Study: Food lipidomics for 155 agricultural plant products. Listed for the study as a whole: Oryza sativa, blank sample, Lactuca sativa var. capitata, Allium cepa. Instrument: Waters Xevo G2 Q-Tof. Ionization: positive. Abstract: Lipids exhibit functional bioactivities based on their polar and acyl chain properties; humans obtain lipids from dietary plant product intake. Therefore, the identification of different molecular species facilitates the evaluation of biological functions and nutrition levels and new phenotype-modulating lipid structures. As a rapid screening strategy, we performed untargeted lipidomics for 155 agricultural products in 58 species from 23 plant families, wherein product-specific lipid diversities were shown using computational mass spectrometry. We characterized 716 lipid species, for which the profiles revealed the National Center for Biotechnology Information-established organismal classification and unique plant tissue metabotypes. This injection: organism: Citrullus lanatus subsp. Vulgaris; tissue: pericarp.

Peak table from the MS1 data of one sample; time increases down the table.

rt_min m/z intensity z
11.63 217.100 3.7e2 -
11.64 149.021 6.2e2 -
11.64 155.119 5.2e2 -
11.64 142.123 4.3e2 -
11.64 147.931 1.0e3 -
11.65 301.214 5.7e2 -
11.65 156.138 4.9e2 -
11.65 149.930 8.0e2 -
11.65 207.158 4.8e2 -
11.65 167.035 4.7e2 -
11.65 114.086 3.4e2 -
11.66 142.120 5.3e2 -
11.66 892.885 8.2e2 -
11.66 450.354 4.5e2 -
11.67 338.342 5.1e2 -
11.67 279.162 4.9e2 -
11.67 114.093 3.7e2 -
11.68 199.170 4.8e2 -
11.68 872.562 3.7e2 -
11.68 129.100 6.2e2 -
11.69 933.916 5.8e2 1
11.69 128.112 7.4e2 -
11.69 894.908 4.0e2 -
11.70 934.957 1.1e3 -
11.70 206.153 6.1e2 -
11.70 301.215 5.6e2 -
11.70 279.155 3.8e2 -
11.70 190.958 1.1e3 -
11.70 183.152 7.4e2 -
11.70 338.337 4.7e2 -
11.71 149.024 1.1e3 -
11.71 151.123 9.3e2 -
11.71 155.116 6.5e2 -
11.71 921.933 5.1e2 -
11.71 171.145 6.5e2 -
11.71 392.286 6.3e2 -
11.72 920.951 3.7e2 -
11.73 190.953 1.1e3 -
11.73 142.115 4.2e2 -
11.73 158.154 3.3e2 -
11.73 876.896 7.2e2 -
11.73 129.103 4.5e2 -
11.73 198.159 3.2e2 -
11.73 876.857 6.3e2 -
11.73 199.171 5.5e2 -
11.73 935.952 4.7e2 -
11.73 171.136 4.7e2 -
11.73 283.175 3.8e2 -
11.73 167.032 3.6e2 -
11.74 184.149 4.5e2 -
11.74 137.106 3.6e2 -
11.74 156.145 3.8e2 -
11.75 875.878 9.9e2 -
11.75 279.155 4.8e2 -
11.75 155.117 8.2e2 -
11.75 183.147 7.7e2 -
11.75 688.523 3.7e2 -
11.75 251.183 3.6e2 -
11.76 142.120 4.1e2 -
11.76 767.749 3.7e2 -
11.76 147.935 6.9e2 -
11.76 876.883 6.8e2 -
11.76 149.021 6.1e2 -
11.77 188.958 1.2e3 -
11.77 114.090 4.0e2 -
11.77 392.277 3.3e2 -
11.77 199.165 3.2e2 -
11.78 111.089 4.4e2 -
11.78 427.376 1.1e3 -
11.78 933.934 9.6e2 -
11.78 808.791 5.2e2 -
11.79 410.385 7.7e2 -
11.79 125.108 7.4e2 -
11.79 156.138 4.6e2 -
11.79 807.778 3.4e2 -
11.80 111.093 4.6e2 -
11.80 876.904 3.6e2 -
11.81 137.108 3.5e2 -
11.81 207.153 4.8e2 -
11.82 410.379 7.1e2 -
11.82 151.122 6.7e2 -
11.82 199.172 4.4e2 -
11.82 188.954 9.5e2 -
11.82 450.360 4.9e2 -
11.82 155.121 4.9e2 -
11.82 199.131 4.2e2 -
11.83 190.956 8.6e2 -
11.83 933.934 5.7e2 -
11.83 142.126 4.2e2 -
11.83 251.184 4.1e2 -
11.83 149.931 1.3e3 -
11.83 410.387 7.6e2 -
11.83 158.151 3.5e2 -
11.83 809.776 3.2e2 -
11.84 392.290 6.4e2 -
11.85 807.763 6.4e2 -
11.85 171.155 4.6e2 -
11.85 158.154 4.0e2 -
11.86 758.575 3.9e2 -
11.86 392.285 8.7e2 -
11.86 427.376 8.0e2 -
11.86 167.036 5.6e2 -
11.86 207.156 4.1e2 -
11.86 767.731 3.5e2 1
11.87 968.937 4.3e2 -
11.88 199.169 4.3e2 -
11.88 111.116 3.4e2 -
11.89 149.020 7.0e2 -
11.89 207.165 5.3e2 -
11.89 128.107 1.3e3 -
11.90 190.957 1.3e3 -
11.90 892.902 3.2e2 -
11.90 156.135 3.6e2 -
11.91 969.948 5.0e2 -
11.91 301.214 5.4e2 -
11.91 807.765 5.4e2 -
11.91 450.360 5.4e2 -
11.92 183.149 9.2e2 -
11.92 151.119 5.5e2 -
11.92 155.118 8.7e2 -
11.92 129.102 6.1e2 -
11.92 142.123 3.3e2 -
11.93 171.150 6.6e2 -
11.93 1010.968 4.8e2 -
11.93 279.160 3.9e2 -
11.93 111.093 4.4e2 -
11.93 142.120 3.4e2 -
11.94 139.124 6.5e2 -
11.94 251.188 3.5e2 -
11.94 195.123 3.2e2 -
11.94 807.765 4.3e2 -
11.95 968.935 8.6e2 -
11.95 158.151 6.5e2 -
11.95 171.143 6.5e2 -
11.95 156.139 4.2e2 -
11.95 968.919 3.6e2 -
11.95 198.159 3.3e2 -
11.96 149.929 9.2e2 -
11.96 207.158 4.6e2 -
11.96 968.956 3.6e2 -
11.98 338.341 3.4e2 -
11.98 450.354 5.7e2 -
11.98 893.550 4.8e2 -
11.99 199.174 6.1e2 -
11.99 151.125 5.2e2 -
11.99 279.147 3.3e2 -
12.00 892.895 3.3e2 -
12.00 968.935 4.2e2 -
12.01 129.101 4.4e2 -
12.01 158.155 6.9e2 -
12.01 251.189 3.2e2 -
12.02 199.171 5.0e2 -
12.02 871.574 3.2e2 -
12.03 151.125 6.4e2 -
12.03 129.104 5.6e2 -
12.03 436.349 3.3e2 -
12.04 171.148 7.4e2 -
12.04 137.108 4.3e2 -
12.04 872.571 3.6e2 -
12.04 188.959 1.3e3 -
12.05 155.117 6.6e2 -
12.05 137.105 4.1e2 -
12.05 338.345 4.0e2 -
12.06 285.214 3.8e2 -
12.07 149.932 1.3e3 -
12.07 142.124 5.5e2 -
12.08 125.109 5.8e2 -
12.08 301.216 5.4e2 -
12.08 392.288 1.0e3 -
12.08 128.100 6.2e2 -
12.09 114.092 6.7e2 -
12.09 139.121 5.6e2 -
12.09 171.150 4.8e2 -
12.09 450.352 4.7e2 -
12.11 111.088 4.6e2 -
12.11 158.156 3.7e2 -
12.12 114.090 5.2e2 -
12.12 171.147 6.6e2 -
12.12 156.139 5.2e2 -
12.12 207.157 4.7e2 -
12.13 170.155 4.4e2 -
12.13 392.270 4.7e2 -
12.14 151.123 8.3e2 -
12.14 125.110 6.2e2 -
12.14 690.502 4.6e2 -
12.14 871.557 3.8e2 -
12.15 427.380 5.0e2 -
12.16 167.035 4.2e2 -
12.18 209.152 5.5e2 -
12.18 279.157 5.0e2 -
12.18 137.108 3.7e2 -
12.18 111.093 3.6e2 -
12.18 129.102 5.2e2 -
12.18 207.160 4.6e2 -
12.18 158.153 3.8e2 -
12.18 170.150 3.3e2 -
12.19 167.030 4.5e2 -
12.19 301.220 3.6e2 -
12.20 171.150 5.9e2 -
12.21 251.186 3.4e2 -
